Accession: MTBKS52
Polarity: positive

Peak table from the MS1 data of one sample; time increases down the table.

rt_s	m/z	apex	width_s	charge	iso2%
365	158.005	1.7e1	13	-	-
366	659.189	5.0e1	3	-	-
366	112.953	9.9e0	3	-	-
366	660.212	1.6e1	6	-	-
366	241.883	1.3e1	3	-	-
367	115.967	2.4e1	7	-	-
367	761.207	1.1e1	5	-	-
368	111.981	2.1e1	7	-	-
369	629.134	2.5e1	4	-	-
369	143.957	1.1e1	7	-	-
369	112.958	1.7e1	5	-	-
369	126.962	9.1e0	7	-	-
370	171.993	1.6e1	7	-	-
372	159.963	1.5e1	9	-	-
374	186.957	3.6e1	4	-	-
374	557.167	3.9e1	4	-	-
375	111.985	2.5e1	17	-	-
375	169.981	2.0e1	5	-	-
375	801.223	1.0e1	3	-	-
376	112.015	2.5e1	5	-	-
377	115.967	1.5e1	9	-	-
378	141.961	5.1e1	77	-	-
378	112.958	1.4e1	4	-	-
378	241.885	1.2e1	4	-	-
379	257.225	1.8e1	2	-	-
379	342.260	1.3e1	5	-	-
380	399.200	3.3e1	4	-	-
380	481.317	3.3e1	3	-	-
380	179.141	2.4e1	3	-	-
380	197.154	1.0e1	4	-	-
380	301.259	1.8e1	4	-	-
381	669.188	3.4e1	4	-	-
381	100.508	1.4e1	24	-	-
381	236.941	1.2e1	2	-	-
382	112.959	1.7e1	8	-	-
384	418.078	1.0e1	4	-	-
385	832.146	1.7e1	2	-	-
385	241.887	1.2e1	4	-	-
385	417.078	1.0e1	3	-	-
385	177.057	2.5e1	4	-	-
385	605.287	2.3e1	5	-	-
385	560.174	1.1e1	4	-	-
385	143.956	9.1e0	4	-	-
388	114.969	1.4e1	11	-	-
388	269.138	2.1e1	3	-	-
388	241.893	1.3e1	8	-	-
389	115.967	1.8e1	7	-	-
390	419.101	3.2e1	5	-	-
390	158.006	1.2e1	18	-	-
390	405.117	1.4e1	5	-	-
390	171.993	1.1e1	3	-	-
391	154.992	1.9e1	5	-	-
391	169.976	1.7e1	10	-	-
392	110.017	2.5e1	4	-	-
392	145.933	1.9e1	4	-	-
392	139.992	1.4e1	4	-	-
393	117.933	1.0e1	4	-	-
395	115.964	1.7e1	6	-	-
395	110.020	1.7e1	8	-	-
396	111.983	2.4e1	7	-	-
397	800.280	1.9e1	5	-	-
398	567.321	2.0e1	4	-	-
398	154.995	1.7e1	4	-	-
398	158.006	1.7e1	4	-	-
398	769.361	1.7e1	4	-	-
398	111.520	1.0e1	7	-	-
398	549.302	4.5e1	5	1	-
398	186.957	4.1e1	5	-	-
400	139.987	1.6e1	11	-	-
401	111.984	2.3e1	6	-	-
401	169.983	1.6e1	3	-	-
402	114.973	1.3e1	4	-	-
402	156.968	1.1e1	9	-	-
404	154.992	1.9e1	3	-	-
405	159.965	1.5e1	5	-	-
406	115.967	2.2e1	24	-	-
406	130.007	1.1e1	5	-	-
408	171.999	1.4e1	6	-	-
409	139.992	1.4e1	11	-	-
410	112.959	1.7e1	13	-	-
410	182.974	1.4e1	3	-	-
411	100.508	1.7e1	20	-	-
412	112.955	1.1e1	5	-	-
412	111.983	2.8e1	12	-	-
412	145.935	1.9e1	8	-	-
412	158.005	1.5e1	12	-	-
414	114.966	1.4e1	4	-	-
414	143.962	1.3e1	5	-	-
414	236.940	1.3e1	4	-	-
416	154.991	2.1e1	4	-	-
416	159.968	1.4e1	7	-	-
416	117.935	1.3e1	8	-	-
416	157.998	1.2e1	3	-	-
417	110.018	2.6e1	18	-	-
418	186.958	5.1e1	23	-	-
419	130.009	9.1e0	7	-	-
419	114.971	1.3e1	5	-	-
419	258.887	1.2e1	5	-	-
420	241.889	1.3e1	5	-	-
421	112.960	1.7e1	10	-	-
421	145.929	1.0e1	4	-	-
421	184.990	9.1e0	5	-	-
421	557.166	2.6e1	5	-	-
421	631.140	1.3e1	3	-	-
422	182.986	1.3e1	5	-	-
422	171.996	1.3e1	8	-	-
423	114.975	1.2e1	4	-	-
424	159.965	1.5e1	5	-	-
424	601.317	1.6e1	5	-	-
425	839.249	1.0e1	4	-	-
425	115.963	1.9e1	8	-	-
426	330.076	3.2e1	4	-	-
426	112.955	1.6e1	4	-	-
426	145.932	1.6e1	9	-	-
426	111.520	1.0e1	7	-	-
427	169.981	1.5e1	4	-	-
427	143.962	1.2e1	10	-	-
427	114.972	1.0e1	4	-	-
427	110.016	1.9e1	4	-	-
428	529.154	2.1e1	3	-	-
429	100.507	1.7e1	6	-	-
429	374.292	4.2e1	5	-	-
429	133.103	1.2e1	3	-	-
430	679.434	4.9e1	4	-	-
430	360.271	4.7e1	4	-	-
430	715.367	4.2e1	3	-	-
430	307.086	4.2e1	4	-	-
430	353.217	2.3e1	4	-	-
430	603.420	1.8e1	2	-	-
430	167.143	1.5e1	6	-	-
430	732.345	1.1e1	3	-	-
430	647.203	1.0e1	4	-	-
430	159.118	2.7e1	4	-	-
430	135.119	1.6e1	4	-	-
430	692.361	1.2e1	3	-	-
430	171.103	1.1e1	4	-	-
431	367.181	2.3e1	5	-	-
431	764.286	1.2e1	5	-	-
431	156.969	1.5e1	4	-	-
432	557.159	3.5e1	4	-	-
433	675.246	1.7e1	5	-	-
433	603.268	1.2e1	4	-	-
433	114.972	1.0e1	3	-	-
433	297.223	2.2e1	4	-	-
433	115.965	1.9e1	10	-	-
433	158.006	1.3e1	4	-	-
434	112.016	4.3e1	33	-	-
434	497.141	3.5e1	6	-	-
434	498.133	1.3e1	4	-	-
434	558.167	1.1e1	5	-	-
435	111.987	3.0e1	7	-	-
435	111.520	1.1e1	8	-	-
435	111.982	2.3e1	5	-	-
435	145.933	1.8e1	5	-	-
435	158.002	1.6e1	11	-	-
435	117.936	1.0e1	4	-	-
436	100.509	2.0e1	8	-	-
436	154.992	1.9e1	5	-	-
438	529.160	1.9e1	4	-	-
438	139.990	1.8e1	6	-	-
439	169.981	2.1e1	8	-	-
439	114.967	1.3e1	6	-	-
439	158.010	9.5e0	2	-	-
439	303.886	1.1e1	4	-	-
441	182.990	1.3e1	3	-	-
441	159.960	1.0e1	3	-	-
442	111.985	2.5e1	11	-	-
443	154.988	2.2e1	8	-	-
443	171.997	1.6e1	3	-	-
443	226.177	1.3e1	4	-	-
444	186.956	4.1e1	7	-	-
444	184.979	1.3e1	5	-	-
445	396.226	1.0e1	4	-	-
446	139.023	1.1e1	3	-	-
447	115.967	1.9e1	11	-	-
448	117.961	1.3e1	4	-	-
449	139.991	1.7e1	9	-	-
449	114.972	1.1e1	13	-	-
449	154.992	1.8e1	4	-	-
450	169.974	1.5e1	6	-	-
450	159.973	1.4e1	4	-	-
451	186.960	5.0e1	26	-	-
451	141.962	4.2e1	16	-	-
451	258.885	1.2e1	6	-	-
451	113.018	1.1e1	9	-	-
452	147.118	3.6e1	4	-	-
452	238.063	1.7e1	4	-	-
452	283.064	1.5e1	3	-	-
453	111.982	3.2e1	5	-	-
453	323.082	3.0e1	4	-	-
453	165.126	3.9e1	5	-	-
453	251.123	1.2e1	6	-	-
454	112.959	1.3e1	6	-	-
455	356.068	1.5e1	3	-	-
455	143.964	1.3e1	14	-	-
455	135.118	2.2e1	4	-	-
455	167.144	1.3e1	4	-	-
456	716.406	5.4e1	4	-	-
456	387.168	4.9e1	4	-	-
456	159.117	3.0e1	4	-	-
456	213.148	3.0e1	4	-	-
456	718.420	2.4e1	4	-	-
456	171.104	2.0e1	3	-	-
456	426.183	1.7e1	5	-	-
456	151.114	1.4e1	4	-	-
456	721.413	1.3e1	4	-	-
456	376.307	5.4e1	4	-	-
456	362.287	4.9e1	4	-	-
456	133.103	2.0e1	5	-	-
456	736.369	1.5e1	3	-	-
456	364.152	1.0e1	7	-	-
457	177.128	3.9e1	4	-	-
457	267.069	2.8e1	4	-	-
457	102.023	1.0e1	5	-	-
458	308.095	2.2e1	5	-	-
459	165.127	1.1e1	4	-	-
459	114.973	9.8e0	6	-	-
459	186.960	3.9e1	4	-	-
460	110.020	1.9e1	13	-	-
461	171.996	1.6e1	3	-	-
462	268.076	2.6e1	5	-	-
462	237.149	5.2e1	4	-	-
462	121.102	2.0e1	3	-	-
462	750.310	1.8e1	4	-	-
462	452.217	1.4e1	5	-	-
462	599.322	1.0e1	3	-	-
462	598.315	1.0e1	4	-	-
463	237.146	4.6e1	5	-	-
463	133.100	3.2e1	5	-	-
463	135.118	2.6e1	4	-	-
463	137.130	3.4e1	4	-	-
463	119.086	2.8e1	5	-	-
465	310.088	1.3e1	3	-	-
466	143.959	2.0e1	5	-	-
466	241.887	1.4e1	4	-	-
467	158.000	1.1e1	4	-	-
467	100.508	2.3e1	14	-	-
467	159.970	1.2e1	13	-	-
468	186.957	4.7e1	8	-	-
468	141.000	1.0e1	4	-	-
468	141.961	4.4e1	14	-	-
469	111.983	2.8e1	8	-	-
469	145.935	1.7e1	7	-	-
470	351.211	1.4e1	4	-	-
471	112.962	1.8e1	3	-	-
471	130.009	9.1e0	10	-	-
472	169.978	1.9e1	7	-	-
472	241.883	1.5e1	4	-	-
472	186.957	5.0e1	19	-	-
472	139.990	1.8e1	7	-	-
473	156.972	1.6e1	4	-	-
474	111.987	2.4e1	4	-	-
474	112.957	1.6e1	6	-	-
475	680.274	3.6e1	5	-	-
475	158.005	1.5e1	8	-	-
475	576.209	1.1e1	7	-	-
476	682.271	2.8e1	3	-	-
476	602.344	2.9e1	3	-	-
476	532.307	2.5e1	4	-	-
477	513.279	2.5e1	7	-	-
477	111.520	1.7e1	12	-	-
477	283.240	4.0e1	6	-	-
477	156.967	1.1e1	3	-	-
478	636.223	1.7e1	5	-	-
479	115.965	1.8e1	11	-	-
479	143.961	1.4e1	4	-	-
480	159.960	1.1e1	7	-	-
480	110.017	2.4e1	6	-	-
480	169.979	1.6e1	10	-	-
481	111.983	2.2e1	16	-	-
481	114.971	1.2e1	10	-	-
482	154.995	1.9e1	8	-	-
482	184.987	1.3e1	11	-	-
483	139.985	1.5e1	4	-	-
483	145.927	1.0e1	5	-	-
483	129.952	9.1e0	3	-	-
485	113.017	1.1e1	8	-	-
486	145.933	1.2e1	3	-	-
487	241.884	1.2e1	5	-	-
487	130.007	1.1e1	10	-	-
487	171.989	1.1e1	5	-	-
487	143.958	1.3e1	5	-	-
487	158.006	1.2e1	5	-	-
488	236.946	1.2e1	8	-	-
489	111.516	1.5e1	7	-	-
489	258.882	1.1e1	6	-	-
489	139.990	1.6e1	6	-	-
490	115.969	2.0e1	5	-	-
490	114.970	1.1e1	4	-	-
492	139.023	9.1e0	5	-	-
492	145.934	1.0e1	4	-	-
493	158.003	1.3e1	5	-	-
493	186.958	4.6e1	7	-	-
493	126.960	9.1e0	6	-	-
495	139.988	1.9e1	6	-	-
495	169.979	1.9e1	13	-	-
496	115.966	2.3e1	21	-	-
496	100.508	1.9e1	48	-	-
496	113.019	1.0e1	4	-	-
498	241.891	1.9e1	5	-	-
498	114.971	1.5e1	17	-	-
498	112.956	1.3e1	7	-	-
499	111.521	1.3e1	17	-	-
500	258.884	1.1e1	7	-	-
502	111.983	2.4e1	6	-	-
502	110.020	2.5e1	9	-	-
503	139.023	1.2e1	5	-	-
503	139.994	1.2e1	5	-	-
504	171.995	1.4e1	8	-	-
504	141.962	4.7e1	12	-	-
505	186.956	4.6e1	4	-	-
505	158.007	1.3e1	3	-	-
506	159.966	1.9e1	14	-	-
506	112.956	1.2e1	5	-	-
507	141.959	4.2e1	4	-	-
507	547.287	1.7e1	5	-	-
508	154.992	2.0e1	4	-	-
508	186.958	4.6e1	11	-	-
509	169.980	1.8e1	4	-	-
509	145.931	1.2e1	6	-	-
509	111.983	2.6e1	3	-	-
509	115.963	1.7e1	4	-	-
509	182.983	1.5e1	6	-	-
510	158.002	1.5e1	5	-	-
511	186.963	4.6e1	4	-	-
512	265.108	3.1e1	4	-	-
512	139.989	2.0e1	14	-	-
513	154.992	2.2e1	7	-	-
513	139.989	2.0e1	14	-	-
514	117.965	1.1e1	5	-	-
515	169.979	1.6e1	4	-	-
515	113.016	1.3e1	4	-	-
515	141.961	4.8e1	15	-	-
515	115.966	2.2e1	7	-	-
516	111.984	3.0e1	11	-	-
516	145.933	1.8e1	5	-	-
518	258.889	1.2e1	4	-	-
518	114.975	1.0e1	3	-	-
518	130.007	9.2e0	4	-	-
520	110.018	3.0e1	41	-	-
520	115.968	2.4e1	7	-	-
522	111.520	1.6e1	7	-	-
522	139.987	2.2e1	6	-	-
522	100.511	1.9e1	6	-	-
523	101.072	1.0e1	4	-	-
523	186.962	4.3e1	4	-	-
524	139.991	1.9e1	4	-	-
524	102.031	1.0e1	8	-	-
527	184.988	1.4e1	5	-	-
528	154.989	2.0e1	8	-	-
528	112.961	1.2e1	9	-	-
528	169.981	1.8e1	11	-	-
528	258.883	1.0e1	4	-	-
529	182.985	1.5e1	5	-	-
529	303.883	1.3e1	5	-	-
530	139.992	2.0e1	5	-	-
530	111.988	1.9e1	11	-	-
530	114.967	1.1e1	5	-	-
531	186.960	4.8e1	8	-	-
531	158.003	1.6e1	17	-	-
531	140.990	1.3e1	7	-	-
532	111.979	1.9e1	6	-	-
532	182.977	1.2e1	4	-	-
533	275.198	3.3e1	6	-	-
533	112.960	1.3e1	9	-	-
533	221.148	1.0e1	3	-	-
535	141.961	5.0e1	10	-	-
535	241.886	1.8e1	6	-	-
536	169.980	1.8e1	4	-	-
536	140.993	1.2e1	5	-	-
537	186.958	4.4e1	14	-	-
538	111.521	1.4e1	8	-	-
539	241.887	1.4e1	4	-	-
539	154.988	1.8e1	6	-	-
539	171.992	1.4e1	8	-	-
540	143.967	1.2e1	5	-	-
541	139.987	2.2e1	9	-	-
541	111.984	2.2e1	9	-	-
542	184.985	1.6e1	6	-	-
543	159.966	1.2e1	4	-	-
543	145.937	1.2e1	4	-	-
545	241.886	2.1e1	7	-	-
546	141.960	4.5e1	5	-	-
547	171.994	1.7e1	8	-	-
547	796.337	4.5e1	4	-	-
547	369.168	3.6e1	5	-	-
547	790.378	3.1e1	4	-	-
547	281.099	2.3e1	3	-	-
547	487.096	2.2e1	2	-	-
548	425.141	3.2e1	4	-	-
548	159.969	1.3e1	4	-	-
548	235.004	1.2e1	4	-	-
548	486.094	3.2e1	4	-	-
548	425.131	2.8e1	4	-	-
548	143.961	1.5e1	6	-	-
548	440.092	1.1e1	5	-	-
549	288.292	2.3e1	2	-	-
553	115.966	2.8e1	25	-	-
553	113.016	1.2e1	6	-	-
553	184.989	1.5e1	8	-	-
